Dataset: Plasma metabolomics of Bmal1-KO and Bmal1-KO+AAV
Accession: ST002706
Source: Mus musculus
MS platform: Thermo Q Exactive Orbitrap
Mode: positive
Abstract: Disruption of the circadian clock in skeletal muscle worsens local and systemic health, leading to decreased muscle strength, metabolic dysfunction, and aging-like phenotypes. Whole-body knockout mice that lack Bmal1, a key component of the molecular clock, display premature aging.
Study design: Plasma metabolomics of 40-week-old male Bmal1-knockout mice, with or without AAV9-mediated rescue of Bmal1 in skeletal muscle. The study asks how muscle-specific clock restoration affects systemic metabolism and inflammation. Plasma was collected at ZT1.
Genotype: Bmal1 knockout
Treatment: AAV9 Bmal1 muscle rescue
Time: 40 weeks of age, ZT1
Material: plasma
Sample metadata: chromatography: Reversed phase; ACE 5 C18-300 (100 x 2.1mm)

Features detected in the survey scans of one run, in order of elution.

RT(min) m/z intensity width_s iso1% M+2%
11.97 304.175 3.8e5 3 16 -
11.97 113.060 3.5e5 4 6 -
11.98 331.226 2.4e5 3 25 -
11.98 309.130 2.3e5 3 17 -
11.99 81.521 4.6e5 3 - -
12.00 201.184 1.2e5 7 13 -
12.02 199.169 8.8e5 4 14 -
12.05 214.089 3.7e5 3 12 5
12.06 365.265 1.2e5 3 22 -
12.07 121.101 1.6e5 8 - -
12.07 167.106 1.4e5 88 10 -
12.08 81.521 4.6e5 2 - -
12.10 367.331 5.7e5 3 22 -
12.13 99.531 1.1e6 91 - -
12.13 296.255 6.6e5 3 17 -
12.13 81.521 4.3e5 2 - -
12.13 139.111 4.9e5 172 10 -
12.13 211.132 1.2e5 5 16 -
12.14 229.179 3.0e5 3 11 -
12.14 259.190 4.6e5 3 14 -
12.14 241.179 2.2e5 3 16 -
12.14 111.519 2.2e5 93 - -
12.16 169.158 8.4e5 4 12 -
12.16 81.521 5.2e5 4 - -
12.16 95.044 2.3e5 92 - -
12.16 172.169 1.8e5 3 9 -
12.17 167.012 5.9e5 85 - -
12.17 401.229 2.0e5 3 25 -
12.18 380.253 1.5e5 3 22 -
12.21 253.143 1.9e5 3 15 -
12.21 387.179 1.2e5 3 23 -
12.22 81.521 4.5e5 1 - -
12.24 183.138 2.1e5 32 - -
12.25 229.179 1.3e5 3 - -
12.25 290.268 6.2e5 3 17 -
12.25 81.521 4.3e5 3 - -
12.25 209.189 1.6e5 5 - -
12.25 186.221 1.5e5 3 14 -
12.26 156.042 4.8e5 77 - -
12.26 181.085 2.9e5 3 10 -
